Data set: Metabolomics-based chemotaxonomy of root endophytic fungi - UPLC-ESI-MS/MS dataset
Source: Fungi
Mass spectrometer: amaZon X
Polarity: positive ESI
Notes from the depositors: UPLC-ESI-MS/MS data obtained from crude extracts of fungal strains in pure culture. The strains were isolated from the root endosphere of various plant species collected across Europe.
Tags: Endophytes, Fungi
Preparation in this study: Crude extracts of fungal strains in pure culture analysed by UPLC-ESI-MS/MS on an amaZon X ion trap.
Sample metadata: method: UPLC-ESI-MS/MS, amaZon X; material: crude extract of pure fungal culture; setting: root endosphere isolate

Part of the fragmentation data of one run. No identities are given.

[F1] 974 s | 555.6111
- 256.0217=3
- 283.0901=4
- 327.1713=4
- 328.0640=3
- 371.1984=15
- 372.2882=3
- 461.3687=12
- 462.4160=7
- 486.6786=4
- 509.3034=4
- 511.2326=9
- 512.2474=6
- 514.4364=9
- 519.3986=100
- 520.4086=25
- 521.3550=6
- 537.2925=8
- 538.2592=3
- 539.2715=6

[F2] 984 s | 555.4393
- 261.9284=18
- 276.0844=17
- 283.0117=24
- 311.3362=26
- 327.1703=100
- 338.0843=22
- 371.1317=59
- 372.1998=37
- 375.2406=15
- 385.6592=17
- 400.2344=19
- 429.3569=22
- 455.2966=17
- 461.3546=46
- 462.2363=19
- 468.1155=19
- 483.2644=19
- 511.1586=17
- 512.2694=51
- 514.3470=23
- 519.3486=78
- 524.5538=17
- 536.5546=20
- 537.2786=64
- 538.1459=22
- 539.3215=38
- 540.4035=16
- 553.4203=59

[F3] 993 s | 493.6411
- 160.0217=6
- 195.0217=8
- 221.0173=7
- 255.1800=5
- 265.1069=14
- 269.0169=6
- 296.1780=6
- 307.0223=5
- 324.7323=7
- 327.1160=5
- 335.3977=5
- 350.0531=5
- 381.2523=100
- 382.1936=10
- 383.3032=7
- 388.8342=8
- 397.3033=5
- 434.2717=6
- 435.3969=5
- 439.3970=10
- 447.3116=19
- 447.4914=11
- 447.9929=7
- 449.3358=8
- 454.0533=5
- 464.3427=5
- 475.4617=7
- 477.3456=7

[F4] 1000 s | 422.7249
- 134.0935=25
- 148.1266=13
- 195.0676=8
- 296.2791=5
- 322.2226=8
- 336.2542=100
- 337.2499=40
- 338.2064=8
- 350.2401=10
- 351.2715=6

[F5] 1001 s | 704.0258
- 232.0695=13
- 233.0846=3
- 250.1491=4
- 350.1277=11
- 364.1775=100
- 365.1384=19
- 382.1651=4
- 419.0658=3
- 450.1156=3
- 477.1800=19
- 555.2989=5
- 569.3474=3
- 591.2603=59
- 592.2130=10
- 593.2797=6
- 656.2783=3
- 658.4092=3
- 666.2729=4

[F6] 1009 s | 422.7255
- 134.0891=10
- 148.1141=12
- 322.2748=6
- 323.2349=5
- 336.2558=100
- 337.2520=29
- 338.2103=6
- 350.3060=15
- 351.2435=9
- 352.3193=3

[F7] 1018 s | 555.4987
- 239.0727=21
- 256.2094=14
- 257.1495=26
- 267.2109=13
- 270.2366=52
- 273.2718=15
- 274.1467=16
- 284.1303=18
- 285.1471=13
- 300.1468=19
- 327.0712=100
- 328.2018=18
- 371.1447=40
- 372.0584=21
- 377.1836=29
- 386.1155=29
- 390.2096=22
- 421.0534=24
- 423.3374=19
- 472.9937=45
- 483.2562=36
- 509.3137=28
- 510.3239=15
- 511.1485=35
- 512.3026=14
- 537.3319=51
- 538.2773=26
- 539.4127=13

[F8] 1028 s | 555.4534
- 177.0221=60
- 221.1303=63
- 283.2149=79
- 322.8353=18
- 327.1569=97
- 328.1823=50
- 328.9911=34
- 371.2029=92
- 372.3893=28
- 390.3362=29
- 396.0252=22
- 427.2098=38
- 439.3698=37
- 455.4269=17
- 467.2218=43
- 468.3343=21
- 480.3346=25
- 495.3345=18
- 511.0599=25
- 511.2640=100
- 512.2361=43
- 513.4397=23
- 519.1843=18
- 521.3655=36
- 524.3031=28
- 535.5531=24
- 538.4905=30
- 539.3404=45

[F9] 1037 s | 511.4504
- 177.0618=20
- 210.2092=12
- 256.2486=17
- 283.1254=73
- 284.1616=21
- 327.1635=70
- 328.1893=18
- 343.3632=26
- 344.7080=13
- 369.3029=13
- 397.3309=19
- 407.2431=19
- 409.1468=13
- 419.2102=15
- 427.0659=16
- 444.6943=14
- 450.1201=25
- 453.2355=24
- 465.1227=21
- 466.3504=20
- 467.2174=16
- 475.1731=14
- 476.0898=14
- 477.0489=25
- 494.4201=77
- 494.6835=35
- 495.4107=100
- 496.4102=16

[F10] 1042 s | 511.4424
- 177.0037=14
- 283.1956=73
- 284.0764=16
- 298.3593=43
- 299.0536=18
- 311.2408=20
- 327.1603=100
- 340.3327=17
- 343.1780=15
- 374.8656=18
- 376.0012=19
- 392.0844=20
- 396.1779=27
- 397.1214=14
- 407.0548=20
- 437.7097=27
- 441.1472=21
- 451.3446=26
- 465.8030=15
- 466.2572=25
- 467.2326=31
- 468.0971=21
- 475.9883=27
- 493.3582=15
- 494.4320=19
- 495.0932=47
- 495.4752=53
- 496.4001=25

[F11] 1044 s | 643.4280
- 209.1157=31
- 301.1157=39
- 323.2405=36
- 341.9264=51
- 342.2123=54
- 361.0235=66
- 404.3029=31
- 414.2093=78
- 420.9906=33
- 423.3334=53
- 435.1782=40
- 446.4282=47
- 449.2683=45
- 459.2311=72
- 493.2408=42
- 511.2828=100
- 519.5262=33
- 546.3969=44
- 573.2729=46
- 581.3394=30
- 585.5223=40
- 598.9698=66
- 599.2008=100
- 602.3992=38
- 617.3660=34
- 625.1909=36
- 625.4960=43
- 626.3289=36

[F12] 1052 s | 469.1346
- 300.1803=16
- 311.0248=8
- 328.1519=9
- 328.6542=16
- 329.1521=13
- 335.1602=13
- 337.1794=20
- 339.1310=40
- 341.1693=11
- 355.0117=12
- 378.1663=9
- 383.0795=11
- 385.1798=15
- 386.1364=12
- 392.1621=11
- 413.1765=16
- 414.2170=8
- 420.2467=10
- 420.7115=13
- 424.3654=9
- 427.2574=15
- 433.3704=11
- 433.7804=9
- 434.3032=16
- 435.2197=15
- 448.3502=11
- 451.2560=9
- 467.1896=100
